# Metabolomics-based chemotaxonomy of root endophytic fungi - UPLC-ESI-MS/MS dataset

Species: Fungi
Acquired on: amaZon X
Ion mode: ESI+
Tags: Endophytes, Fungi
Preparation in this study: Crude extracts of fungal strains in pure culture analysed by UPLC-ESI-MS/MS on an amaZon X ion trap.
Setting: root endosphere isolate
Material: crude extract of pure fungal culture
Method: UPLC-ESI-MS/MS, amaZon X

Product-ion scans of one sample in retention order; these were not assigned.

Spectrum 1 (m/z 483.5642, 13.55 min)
mz <- c(135.0848, 136.1128, 143.0885, 153.1234, 170.1468, 171.0973, 172.1645, 189.1038, 227.0841, 228.0553, 370.8031, 416.2719, 438.2415, 450.2422, 462.4281, 464.2873, 465.3146, 466.2326)
intensity <- c(1, 1, 1, 4, 1, 14, 1, 13, 100, 9, 1, 1, 3, 1, 1, 2, 2, 2)

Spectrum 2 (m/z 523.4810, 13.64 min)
mz <- c(163.0237, 209.0019, 211.0706, 212.0699, 239.0106, 251.0842, 267.0256, 313.2833, 339.0367, 377.7508, 405.3032, 405.9594, 451.3774, 463.2685, 464.1848, 465.3171, 477.1379, 477.4037, 489.2789, 504.3528, 505.2768, 506.2980)
intensity <- c(21, 24, 100, 29, 21, 19, 48, 36, 29, 13, 17, 14, 18, 23, 25, 18, 14, 16, 25, 61, 37, 19)

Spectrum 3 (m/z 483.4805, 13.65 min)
mz <- c(171.0627, 189.0489, 227.0989, 228.0286, 353.1600, 355.1552, 356.1773, 357.2034, 358.1632, 399.1488, 400.1863, 401.1652, 402.1581, 403.1094, 423.2309, 458.1075, 458.3874, 459.1270, 459.8620, 460.2245, 460.5435, 460.8611)
intensity <- c(9, 8, 100, 5, 9, 16, 12, 14, 6, 56, 27, 47, 11, 8, 7, 6, 5, 17, 8, 16, 12, 8)

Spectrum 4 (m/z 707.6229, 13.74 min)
mz <- c(227.0361, 249.0626, 406.1526, 406.3472, 407.2440, 450.2698, 451.1642, 452.1562, 453.1460, 501.2965, 505.2917, 506.3416, 519.3188, 521.2844, 564.4548, 593.2810, 633.4502, 647.4092, 663.4060, 671.4093, 688.4448, 705.4516)
intensity <- c(13, 16, 11, 28, 11, 36, 43, 22, 31, 21, 100, 23, 56, 17, 22, 12, 16, 31, 90, 12, 22, 99)

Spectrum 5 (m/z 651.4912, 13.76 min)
mz <- c(300.9940, 394.0676, 395.1143, 396.2346, 419.0663, 435.1451, 462.2571, 463.2027, 463.4065, 477.3423, 491.2226, 505.3029, 506.3000, 507.3605, 519.2733, 521.2571, 591.4266, 603.2710, 632.4013, 633.2980, 634.2199, 635.3125)
intensity <- c(11, 10, 60, 11, 10, 29, 11, 59, 9, 9, 27, 100, 88, 14, 9, 16, 12, 10, 9, 16, 9, 13)

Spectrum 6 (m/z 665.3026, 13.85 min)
mz <- c(183.1073, 199.0416, 210.0547, 211.1453, 227.1416, 249.0116, 408.2347, 409.1656, 410.1222, 455.2799, 475.3840, 476.3027, 477.3178, 478.3394, 479.1219, 491.3013, 504.3434, 505.2967, 506.2882, 523.3118, 607.1708, 647.3334)
intensity <- c(3, 4, 3, 10, 5, 7, 3, 48, 8, 4, 4, 4, 52, 11, 4, 22, 7, 100, 26, 3, 6, 3)

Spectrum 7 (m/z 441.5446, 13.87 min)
mz <- c(134.0844, 157.1780, 159.1419, 177.1408, 187.1001, 191.1143, 198.1467, 213.1445, 215.1711, 217.1177, 233.1089, 235.0504, 258.2719, 285.1224, 286.3306, 287.0556, 289.0825, 376.3032, 405.2749, 406.4354, 423.3858, 424.3930)
intensity <- c(23, 26, 18, 37, 19, 24, 28, 33, 24, 40, 47, 38, 20, 34, 18, 23, 32, 29, 32, 23, 100, 34)

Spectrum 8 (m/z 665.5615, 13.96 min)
mz <- c(283.2662, 407.2054, 408.1396, 409.1558, 411.3392, 475.3038, 477.3017, 478.2490, 489.2333, 491.2776, 504.3810, 505.3119, 506.3095, 519.2849, 551.2744, 552.2841, 607.3073, 608.3350, 646.5286, 647.2532, 648.3231, 663.4100)
intensity <- c(17, 17, 19, 42, 14, 16, 67, 17, 15, 32, 13, 100, 24, 15, 20, 16, 24, 16, 17, 29, 15, 55)

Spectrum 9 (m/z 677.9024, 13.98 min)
mz <- c(197.0649, 211.0914, 213.0756, 227.1132, 235.0748, 249.0717, 383.1998, 401.1971, 421.1537, 423.1790, 424.1728, 489.3455, 491.3375, 492.3311, 503.3473, 505.2950, 506.3094, 639.3569, 640.3360, 657.1061, 657.3700, 658.1898)
intensity <- c(8, 6, 14, 15, 7, 10, 8, 10, 9, 56, 5, 12, 80, 13, 11, 100, 17, 9, 8, 6, 5, 6)

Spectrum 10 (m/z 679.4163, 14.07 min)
mz <- c(197.0955, 198.0450, 211.0191, 213.0949, 227.0813, 249.0279, 421.0782, 423.1241, 424.1998, 435.2338, 436.2404, 483.4234, 491.3336, 492.2866, 505.2791, 506.3578, 509.2735, 519.2697, 520.2210, 619.5218, 639.2067, 677.4597)
intensity <- c(4, 2, 5, 11, 20, 11, 2, 50, 10, 2, 2, 5, 92, 22, 100, 21, 4, 6, 6, 3, 3, 2)

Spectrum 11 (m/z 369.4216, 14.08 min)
mz <- c(159.1542, 163.2142, 185.0979, 187.1602, 201.1432, 213.1770, 215.1848, 217.1671, 227.1764, 229.1378, 245.1463, 255.2014, 269.2304, 270.2083, 271.1778, 273.1388, 309.2114, 313.1547, 323.2206, 333.2993, 349.3096, 351.2351)
intensity <- c(22, 23, 19, 37, 20, 19, 29, 19, 53, 44, 46, 39, 79, 56, 23, 23, 40, 24, 100, 20, 19, 97)

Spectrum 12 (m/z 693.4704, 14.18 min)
mz <- c(209.0855, 211.0547, 227.1278, 228.0880, 249.0390, 279.1492, 435.1420, 437.1474, 438.1440, 439.1103, 449.3285, 483.3210, 503.2812, 505.2838, 506.3278, 507.3167)
intensity <- c(2, 12, 7, 1, 9, 2, 1, 28, 6, 1, 2, 3, 3, 100, 20, 2)

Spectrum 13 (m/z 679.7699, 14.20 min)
mz <- c(293.2318, 336.9596, 377.2100, 409.2216, 410.0535, 423.1839, 424.2072, 449.1156, 490.2775, 491.2600, 492.2352, 505.4026, 506.2922, 592.3968, 633.4308, 634.3759, 660.3626, 661.4302, 661.8983, 662.3175, 662.4821, 663.2834)
intensity <- c(6, 6, 12, 11, 9, 30, 7, 7, 12, 57, 17, 100, 25, 7, 7, 11, 10, 14, 13, 6, 6, 7)

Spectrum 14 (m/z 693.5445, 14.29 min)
mz <- c(211.0665, 227.0779, 228.0640, 249.0763, 250.0671, 435.1381, 437.2009, 438.1944, 449.2993, 483.3709, 489.4841, 503.3138, 504.2598, 505.3262, 506.3010, 507.3339, 519.3361, 647.2638, 675.3658)
intensity <- c(8, 6, 2, 10, 3, 3, 43, 9, 2, 2, 1, 4, 2, 100, 26, 3, 3, 1, 1)

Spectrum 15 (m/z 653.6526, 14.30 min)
mz <- c(227.0872, 245.2000, 283.2602, 297.3203, 313.2764, 355.1688, 395.2024, 397.1907, 398.2066, 463.3496, 465.3571, 483.3170, 593.3459, 594.3691, 615.5696, 617.4138, 618.4246, 633.3861, 635.4468, 636.4001, 648.3957, 651.4202)
intensity <- c(22, 8, 18, 15, 8, 19, 9, 100, 11, 7, 15, 14, 26, 10, 8, 9, 13, 12, 10, 11, 9, 8)

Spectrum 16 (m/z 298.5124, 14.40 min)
mz <- c(125.1155, 132.9890, 135.1155, 161.1113, 175.0845, 197.1453, 199.9688, 215.0830, 218.9896, 235.0840, 241.1304, 252.7543, 253.1583, 255.0833, 257.1465, 263.1779, 267.0528, 270.2361, 279.2325, 280.2382, 281.2100, 292.7096)
intensity <- c(32, 10, 41, 20, 33, 13, 42, 8, 9, 30, 100, 26, 53, 23, 41, 33, 59, 57, 53, 68, 22, 30)

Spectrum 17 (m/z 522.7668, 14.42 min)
mz <- c(250.0763, 268.2701, 270.3209, 271.3243, 272.2179, 296.3623, 297.3583, 298.3363, 299.3060, 300.2846)
intensity <- c(2, 3, 75, 14, 1, 4, 1, 100, 17, 1)

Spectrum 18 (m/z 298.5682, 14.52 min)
mz <- c(111.1431, 123.1157, 127.0537, 128.1152, 135.0842, 155.0844, 167.1151, 177.1472, 185.0846, 186.2093, 225.9597, 237.9540, 238.1794, 242.0092, 250.2366, 251.9270, 252.9906, 255.1469, 264.0844, 268.1780, 279.1469, 281.2397)
intensity <- c(71, 43, 40, 59, 93, 26, 13, 21, 45, 67, 42, 6, 57, 5, 45, 20, 100, 51, 45, 63, 60, 25)

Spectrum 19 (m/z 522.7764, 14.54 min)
mz <- c(255.2411, 268.2842, 270.2794, 283.1959, 297.2140, 298.3188, 322.1128, 351.1652, 395.1635, 418.2322, 431.4281, 439.1232, 440.1294, 441.1479, 450.3015, 465.4257, 476.3760, 477.2137, 479.2242, 500.3703, 503.4009, 505.3185)
intensity <- c(5, 5, 78, 6, 5, 100, 12, 6, 12, 7, 5, 43, 9, 11, 7, 12, 5, 6, 7, 6, 5, 10)

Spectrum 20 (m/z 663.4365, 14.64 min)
mz <- c(405.1728, 407.1582, 421.3029, 475.3192, 476.3439, 489.3692, 490.3520, 491.2968, 503.2450, 505.3338, 543.4171, 549.2931, 551.1926, 593.3704, 600.4110, 602.4241, 603.4031, 607.2929, 617.3283, 627.3320, 629.3433, 661.4471)
intensity <- c(8, 24, 5, 22, 8, 73, 19, 30, 7, 25, 13, 8, 9, 100, 6, 6, 6, 19, 5, 6, 18, 19)

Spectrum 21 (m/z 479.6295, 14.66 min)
mz <- c(197.1038, 198.1462, 240.1505, 255.0691, 265.1288, 282.9937, 331.3186, 367.2281, 394.3279, 407.2325, 421.2599, 433.2537, 434.3596, 435.2458, 445.3144, 458.2937, 459.3286, 460.3732, 460.9899, 461.2960, 462.2963, 463.2667)
intensity <- c(100, 20, 10, 8, 11, 8, 13, 10, 11, 7, 8, 13, 11, 8, 7, 16, 7, 22, 13, 19, 8, 8)

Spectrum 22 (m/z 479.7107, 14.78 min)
mz <- c(137.1660, 197.1523, 239.0778, 279.1200, 295.1133, 311.2104, 395.2671, 399.2891, 406.2605, 420.2549, 433.2635, 433.4459, 434.2815, 435.2090, 443.3192, 451.4389, 458.7892, 460.4124, 460.8638, 461.3175, 462.4138, 463.2216)
intensity <- c(28, 100, 45, 26, 22, 23, 66, 23, 29, 28, 32, 24, 23, 55, 24, 28, 51, 45, 34, 52, 32, 53)

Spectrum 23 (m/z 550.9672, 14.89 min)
mz <- c(175.1521, 296.2938, 297.1925, 298.3463, 299.3661, 321.0443, 343.1321, 349.2695, 405.2366, 419.2724, 425.1469, 450.3599, 462.2671, 465.1896, 489.2902, 495.1928, 499.4568, 503.4142, 505.0900, 505.3095, 533.3291, 535.3629)
intensity <- c(3, 4, 3, 100, 18, 2, 4, 2, 2, 3, 2, 2, 2, 6, 3, 2, 2, 2, 3, 9, 8, 30)

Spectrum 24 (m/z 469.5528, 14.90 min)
mz <- c(147.1156, 149.1700, 229.0320, 242.1674, 243.0391, 258.9648, 283.1270, 302.1155, 310.3638, 313.2622, 356.3926, 357.1159, 399.2019, 411.4058, 412.2095, 426.6789, 429.1958, 436.3817, 447.5219, 451.2382, 451.4957, 452.2977)
intensity <- c(35, 53, 54, 100, 43, 43, 91, 47, 35, 53, 36, 34, 36, 51, 44, 35, 41, 55, 43, 96, 41, 38)

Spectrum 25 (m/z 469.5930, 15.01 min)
mz <- c(172.1080, 175.0755, 217.0798, 283.1080, 284.1810, 313.0865, 339.0558, 356.2230, 397.2646, 409.2447, 411.2184, 413.1440, 422.2921, 423.3865, 425.2208, 426.9943, 449.5204, 450.0917, 450.4913, 451.3170, 452.2643, 453.2131)
intensity <- c(13, 18, 12, 21, 11, 10, 24, 12, 14, 19, 10, 37, 15, 19, 29, 11, 11, 24, 10, 100, 30, 13)

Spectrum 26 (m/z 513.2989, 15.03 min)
mz <- c(217.1474, 255.1362, 256.1477, 283.2589, 293.2950, 327.1539, 385.2194, 445.2310, 457.2768, 466.2007, 467.2751, 471.3269, 476.2061, 477.3344, 478.2864, 479.3205, 489.7421, 493.4006, 494.3360, 495.3521, 496.3222, 511.3249)
intensity <- c(17, 49, 42, 41, 44, 79, 26, 40, 23, 30, 30, 34, 25, 63, 33, 18, 18, 50, 35, 100, 43, 61)

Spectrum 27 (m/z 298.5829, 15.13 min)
mz <- c(109.0529, 122.0508, 161.9904, 224.2412, 233.8640, 235.2093, 256.2721, 268.2918, 279.9274, 280.1492)
intensity <- c(31, 27, 54, 68, 18, 93, 32, 100, 14, 46)

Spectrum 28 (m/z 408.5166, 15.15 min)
mz <- c(188.1397, 226.1343, 227.1273, 240.1738, 242.1380, 268.1662, 269.0910, 282.1826, 284.1726, 294.2245, 308.2756, 322.2266, 350.2485, 351.2554, 364.2682, 365.2735, 366.3070, 367.3490, 380.3147, 381.2784, 390.2817, 391.2855)
intensity <- c(5, 31, 6, 18, 6, 33, 6, 7, 5, 11, 12, 12, 100, 25, 35, 13, 87, 24, 41, 13, 41, 17)

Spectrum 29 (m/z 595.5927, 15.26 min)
mz <- c(195.1736, 217.0219, 255.1371, 256.1631, 271.1490, 272.0873, 283.0703, 312.1469, 313.1554, 314.1729, 439.1357, 444.1474, 469.0458, 477.2759, 509.2481, 524.2412, 537.2439, 551.1028, 551.4583, 559.2740, 579.1442, 584.9636)
intensity <- c(2, 1, 29, 3, 19, 5, 2, 2, 100, 23, 1, 1, 1, 2, 4, 1, 2, 2, 2, 2, 2, 3)

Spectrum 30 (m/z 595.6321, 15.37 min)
mz <- c(212.9630, 255.0982, 256.1437, 257.1116, 271.1141, 272.1606, 313.1482, 314.2011, 315.0204, 315.2220, 323.3018, 427.1441, 494.6026, 509.3850, 510.1609, 537.2736, 551.2242, 576.3525, 577.2152, 577.4363, 579.2396, 593.5067)
intensity <- c(3, 33, 4, 3, 14, 3, 100, 17, 2, 2, 2, 2, 2, 4, 2, 2, 3, 5, 2, 3, 2, 2)

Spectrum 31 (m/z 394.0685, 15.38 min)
mz <- c(119.0951, 133.1063, 134.1093, 135.1019, 170.0466, 171.0050, 173.0752, 210.0211, 213.1164, 249.1772, 251.1792, 252.1634, 267.1540, 268.1454, 282.2039, 283.1804, 308.1750, 309.2437, 322.2412, 323.2314, 324.2506, 375.3151)
intensity <- c(1, 1, 100, 9, 1, 2, 7, 1, 2, 1, 3, 5, 2, 1, 9, 2, 4, 1, 31, 34, 4, 2)

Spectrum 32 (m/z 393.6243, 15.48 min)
mz <- c(171.0891, 173.0517, 199.1535, 211.1070, 213.0886, 225.1834, 227.1798, 239.1658, 251.1592, 253.1585, 265.2144, 267.1526, 268.1317, 269.1693, 270.1699, 283.1680, 291.1348, 305.1957, 309.1674, 335.2717, 336.2449, 375.1786)
intensity <- c(3, 3, 5, 7, 5, 3, 3, 3, 7, 3, 3, 18, 100, 37, 6, 4, 3, 2, 4, 12, 4, 4)

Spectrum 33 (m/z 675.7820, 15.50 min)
mz <- c(212.9904, 243.0748, 263.0950, 285.1028, 376.9597, 378.2471, 382.3657, 391.2437, 403.0432, 418.2143, 419.1213, 420.1609, 421.0897, 488.3062, 503.2600, 511.1027, 523.2720, 541.2805, 542.2411, 629.2099, 640.1469, 658.3832)
intensity <- c(3, 3, 7, 7, 5, 3, 7, 4, 4, 3, 32, 17, 3, 5, 3, 4, 3, 100, 12, 3, 3, 3)

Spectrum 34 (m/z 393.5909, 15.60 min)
mz <- c(173.1205, 199.0991, 209.1558, 211.1077, 227.1347, 239.1387, 249.1062, 251.1894, 253.2327, 265.1550, 267.1652, 268.1610, 269.1416, 270.1562, 283.2162, 291.1339, 309.1776, 323.2045, 335.2347, 336.1937, 375.2477, 376.2635)
intensity <- c(4, 11, 3, 9, 4, 3, 3, 6, 3, 3, 26, 100, 40, 6, 4, 5, 9, 6, 19, 4, 7, 3)

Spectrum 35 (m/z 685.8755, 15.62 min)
mz <- c(298.2722, 354.2094, 370.2413, 409.1782, 425.0231, 427.1603, 429.2327, 515.4005, 560.3083, 571.2405, 574.0847, 598.1473, 611.4067, 649.1630, 665.3986, 666.4932, 667.3376, 668.3031, 675.8655, 681.3746, 682.5879, 683.3275)
intensity <- c(37, 35, 45, 51, 47, 43, 67, 61, 43, 37, 43, 61, 65, 36, 53, 35, 57, 86, 57, 40, 51, 100)

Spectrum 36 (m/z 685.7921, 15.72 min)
mz <- c(227.0748, 319.2095, 329.2263, 343.1157, 371.2152, 372.2292, 399.1662, 429.2409, 434.3031, 570.9913, 604.4456, 608.0219, 611.2612, 612.3685, 613.3334, 627.3484, 640.3462, 647.2853, 649.3936, 665.2883, 667.4075, 683.3885)
intensity <- c(10, 13, 14, 11, 33, 11, 17, 100, 11, 12, 16, 11, 24, 33, 24, 17, 17, 16, 11, 15, 10, 17)

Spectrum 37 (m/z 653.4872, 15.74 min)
mz <- c(271.1566, 272.1638, 313.2094, 314.2212, 315.1971, 317.1885, 329.1757, 330.1401, 369.1438, 371.1849, 372.2035, 408.2773, 423.0933, 483.3340, 519.2421, 595.3992, 596.3656, 609.3773, 633.2949, 634.2659, 636.2969, 651.3742)
intensity <- c(11, 3, 33, 4, 4, 6, 27, 4, 2, 100, 22, 3, 3, 4, 3, 3, 3, 5, 3, 3, 4, 7)

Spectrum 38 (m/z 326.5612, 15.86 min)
mz <- c(149.9280, 162.9665, 173.9905, 184.1752, 186.1967, 187.2267, 191.1690, 213.2384, 223.0531, 254.2311, 267.0842, 268.3343, 269.0886, 271.1277, 280.2488, 281.1149, 282.2416, 283.1908, 299.1224, 305.9594, 308.1553, 324.3419)
intensity <- c(2, 1, 4, 9, 100, 11, 2, 2, 2, 3, 1, 2, 2, 3, 1, 5, 2, 2, 2, 2, 2, 3)

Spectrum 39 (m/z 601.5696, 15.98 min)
mz <- c(303.2682, 321.3843, 349.1214, 350.2001, 389.2098, 391.2279, 415.2377, 433.2191, 459.3422, 471.1974, 501.2093, 518.0845, 543.2152, 545.3628, 547.3140, 557.5968, 563.4645, 581.4729, 582.3369, 583.4619, 584.3936, 599.4214)
intensity <- c(3, 3, 100, 15, 3, 3, 4, 5, 16, 3, 3, 3, 3, 8, 6, 3, 4, 5, 7, 8, 5, 51)

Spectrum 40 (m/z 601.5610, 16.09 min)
mz <- c(273.1884, 317.1005, 319.2465, 349.1979, 350.1899, 415.1813, 416.1754, 419.2535, 433.1604, 457.2672, 459.2563, 460.3917, 471.1877, 545.3759, 546.4139, 557.3501, 582.2822, 582.4614, 583.2770, 584.2577, 585.4402, 599.3979)
intensity <- c(7, 6, 7, 88, 16, 26, 7, 12, 14, 7, 12, 6, 6, 10, 7, 7, 10, 7, 16, 8, 7, 100)

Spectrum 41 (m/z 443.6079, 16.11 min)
mz <- c(227.0830, 229.1821, 247.1221, 261.0525, 271.0515, 309.2776, 311.3570, 343.2717, 357.0756, 367.1443, 382.1532, 385.2399, 386.2343, 397.2855, 398.2556, 399.2518, 401.2878, 409.1655, 425.2041, 426.3005, 427.2112, 441.3024)
intensity <- c(31, 45, 31, 73, 37, 32, 55, 50, 35, 40, 39, 88, 61, 33, 51, 100, 34, 51, 30, 51, 70, 47)

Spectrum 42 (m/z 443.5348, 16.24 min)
mz <- c(188.9677, 247.0882, 261.0802, 262.0656, 271.0929, 275.1180, 306.7483, 311.2611, 312.3528, 325.1694, 385.1142, 385.2876, 386.3338, 397.2394, 399.1316, 400.2775, 401.1996, 424.2029, 425.2343, 426.9379, 427.2857, 441.3121)
intensity <- c(22, 18, 100, 21, 23, 29, 28, 53, 19, 26, 45, 21, 29, 25, 50, 25, 27, 31, 28, 23, 33, 34)

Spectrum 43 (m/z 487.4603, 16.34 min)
mz <- c(264.0927, 265.1021, 305.1372, 315.1647, 385.1902, 397.3684, 411.2368, 415.1842, 426.2908, 429.2837, 430.2625, 441.2910, 442.2152, 443.2937, 445.1111, 449.4303, 467.3334, 468.3612, 469.2592, 470.3517, 471.3452, 485.3455)
intensity <- c(38, 12, 71, 22, 16, 11, 16, 21, 11, 100, 26, 38, 27, 22, 12, 12, 22, 16, 33, 12, 23, 58)

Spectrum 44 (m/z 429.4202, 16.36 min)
mz <- c(147.0316, 261.0453, 301.0983, 309.2335, 310.2097, 311.3005, 315.1491, 324.2467, 328.1190, 365.2077, 371.2469, 375.1749, 381.2105, 383.0237, 383.2816, 392.3093, 409.2240, 410.1712, 411.2103, 411.4564, 412.2234, 427.3175)
intensity <- c(5, 8, 9, 26, 13, 100, 9, 5, 4, 7, 19, 5, 4, 4, 5, 5, 9, 5, 11, 4, 6, 7)

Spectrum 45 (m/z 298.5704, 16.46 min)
mz <- c(196.1452, 239.0531, 242.1150, 253.1470, 254.1778, 255.2721, 260.9907, 268.3031, 282.2292, 282.9330)
intensity <- c(36, 89, 26, 30, 46, 41, 52, 100, 8, 56)

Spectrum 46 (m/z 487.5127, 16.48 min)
mz <- c(264.2150, 279.0992, 305.1234, 315.1898, 317.0941, 369.3853, 395.1105, 427.3165, 429.2744, 430.3236, 431.1349, 431.3611, 439.3666, 441.2646, 442.2757, 444.0437, 467.3440, 468.2479, 469.3677, 470.3785, 471.1981, 485.3757)
intensity <- c(46, 20, 100, 69, 28, 20, 23, 20, 72, 22, 28, 21, 22, 43, 42, 31, 31, 30, 35, 45, 47, 61)

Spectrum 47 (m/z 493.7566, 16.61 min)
mz <- c(239.0897, 243.1167, 259.0556, 269.0807, 270.2071, 335.2836, 349.0954, 375.1801, 381.2230, 382.2132, 395.1471, 418.2973, 421.2069, 423.7947, 433.2923, 437.0794, 447.2253, 448.3153, 449.3383, 474.3860, 475.3259, 477.3169)
intensity <- c(21, 9, 28, 13, 15, 13, 10, 11, 100, 16, 9, 9, 11, 10, 10, 10, 32, 9, 31, 12, 17, 31)

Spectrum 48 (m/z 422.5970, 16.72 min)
mz <- c(134.0822, 135.0690, 146.9736, 148.0930, 149.1481, 162.1343, 195.0493, 210.1434, 296.1981, 321.1147, 322.2754, 323.2426, 336.2595, 337.2223, 338.2427, 350.2375, 351.2101, 351.4241, 364.3310, 376.9313, 377.2712, 405.1877)
intensity <- c(30, 2, 1, 14, 2, 2, 5, 2, 6, 4, 10, 3, 100, 45, 6, 11, 5, 1, 2, 1, 8, 2)

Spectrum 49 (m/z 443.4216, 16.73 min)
mz <- c(133.1260, 181.0844, 183.1821, 230.0658, 261.0630, 270.9688, 311.3602, 315.1443, 337.9596, 379.3565, 382.0950, 385.2134, 399.1510, 416.1491, 423.1278, 424.3333, 425.2568, 426.1690, 426.3424, 427.1400, 432.5241, 441.2838)
intensity <- c(24, 20, 22, 21, 63, 22, 26, 80, 20, 24, 20, 71, 100, 30, 27, 27, 40, 22, 27, 29, 28, 32)

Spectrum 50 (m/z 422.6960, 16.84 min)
mz <- c(134.0786, 135.0609, 148.1147, 162.0937, 176.0834, 195.0453, 210.0871, 239.0733, 266.1431, 296.2425, 297.1637, 321.1520, 322.2417, 323.3148, 336.2643, 337.2639, 338.3181, 350.2421, 351.2773, 352.2752, 364.2784, 377.2530)
intensity <- c(14, 1, 14, 2, 2, 2, 1, 2, 1, 4, 2, 4, 7, 4, 100, 36, 6, 12, 8, 3, 3, 5)

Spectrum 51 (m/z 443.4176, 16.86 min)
mz <- c(173.1559, 241.1523, 255.1452, 261.0880, 262.1714, 271.0988, 285.1727, 300.0995, 311.2114, 315.1688, 325.2960, 383.1297, 385.2501, 386.2589, 397.3157, 398.1755, 399.1449, 424.1890, 425.1753, 426.2964, 427.2078, 441.2800)
intensity <- c(20, 19, 20, 100, 19, 27, 18, 20, 51, 32, 39, 25, 44, 22, 65, 23, 81, 24, 21, 35, 36, 45)

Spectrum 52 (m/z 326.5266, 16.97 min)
mz <- c(110.9835, 123.1096, 158.9034, 184.1000, 186.2063, 187.2077, 233.8345, 254.1899, 256.1548, 256.7402, 269.1474, 271.1040, 280.2560, 281.1469, 282.3533, 284.3042, 288.9671, 290.1157, 296.9282, 307.0306, 307.2086)
intensity <- c(2, 2, 5, 5, 100, 14, 2, 2, 2, 1, 5, 7, 3, 3, 6, 3, 2, 2, 2, 3, 3)

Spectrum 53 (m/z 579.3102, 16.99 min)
mz <- c(297.1978, 298.1989, 324.3342, 341.1951, 405.2211, 406.1441, 419.2202, 420.2315, 447.2673, 467.2965, 495.2701, 507.2618, 509.2533, 517.2573, 519.2457, 535.2176, 560.3207, 560.6959, 561.3430, 562.4904, 575.3353, 577.3291)
intensity <- c(51, 10, 10, 11, 26, 10, 11, 9, 28, 12, 14, 14, 16, 16, 9, 15, 20, 9, 24, 27, 26, 100)

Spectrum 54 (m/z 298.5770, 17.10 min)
mz <- c(253.1233, 254.1466, 270.2961, 271.2407, 280.0499, 282.0533)
intensity <- c(90, 32, 100, 28, 32, 23)

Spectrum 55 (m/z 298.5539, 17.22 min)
mz <- c(133.1446, 236.0517, 251.0840, 253.0535, 268.2599, 275.7394, 280.9605)
intensity <- c(43, 15, 54, 100, 54, 32, 45)

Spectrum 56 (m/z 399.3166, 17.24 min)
mz <- c(147.0620, 149.0529, 198.9746, 217.1163, 257.2946, 263.7415, 283.2370, 293.0569, 296.2292, 299.1446, 311.3304, 327.0833, 339.1426, 341.2111, 341.3946, 343.0441, 356.3377, 379.2077, 380.0441, 380.2982, 381.1931, 382.3341)
intensity <- c(67, 15, 54, 36, 17, 17, 15, 22, 27, 100, 49, 16, 42, 32, 27, 14, 16, 19, 20, 24, 34, 16)

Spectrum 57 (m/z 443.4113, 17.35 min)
mz <- c(198.0845, 228.1836, 261.0685, 271.1272, 306.8407, 311.3064, 367.3359, 371.1700, 374.8733, 381.2828, 383.2756, 385.2551, 395.2763, 397.1208, 397.4582, 399.2161, 416.0706, 424.3007, 425.3244, 426.2309, 427.2183, 441.3045)
intensity <- c(15, 15, 100, 33, 18, 44, 22, 23, 15, 22, 20, 36, 30, 21, 23, 48, 17, 52, 22, 16, 15, 45)

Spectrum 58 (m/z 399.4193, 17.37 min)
mz <- c(130.1733, 147.0568, 164.0651, 199.0164, 217.0064, 245.2100, 283.2224, 288.0189, 296.2480, 297.0515, 299.1033, 300.0866, 311.3069, 336.2401, 341.3032, 343.2498, 353.1093, 356.1342, 379.4044, 380.1470, 381.1771, 397.3115)
intensity <- c(19, 47, 12, 18, 12, 14, 16, 12, 41, 12, 100, 12, 45, 14, 32, 13, 20, 14, 16, 16, 35, 22)

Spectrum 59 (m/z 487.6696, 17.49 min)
mz <- c(189.1200, 264.1786, 305.1300, 315.1284, 359.1584, 360.1646, 367.2445, 373.1683, 423.0236, 426.3123, 427.3306, 429.3034, 430.3580, 435.3448, 440.2126, 441.3139, 445.2785, 469.0796, 469.4157, 470.2699, 471.2741, 485.4081)
intensity <- c(17, 64, 100, 29, 33, 18, 53, 18, 21, 18, 27, 54, 28, 22, 24, 30, 25, 22, 24, 29, 42, 47)

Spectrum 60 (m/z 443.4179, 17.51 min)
mz <- c(158.9813, 202.0222, 261.0685, 271.1034, 273.0405, 306.8094, 311.2439, 315.0798, 344.1709, 345.1696, 367.2542, 371.1989, 373.1666, 383.2548, 384.3177, 385.2999, 396.3632, 397.1964, 399.1386, 423.3146, 425.2824, 426.2692)
intensity <- c(26, 20, 83, 46, 26, 52, 40, 27, 26, 20, 24, 20, 21, 38, 39, 100, 20, 32, 26, 52, 37, 56)
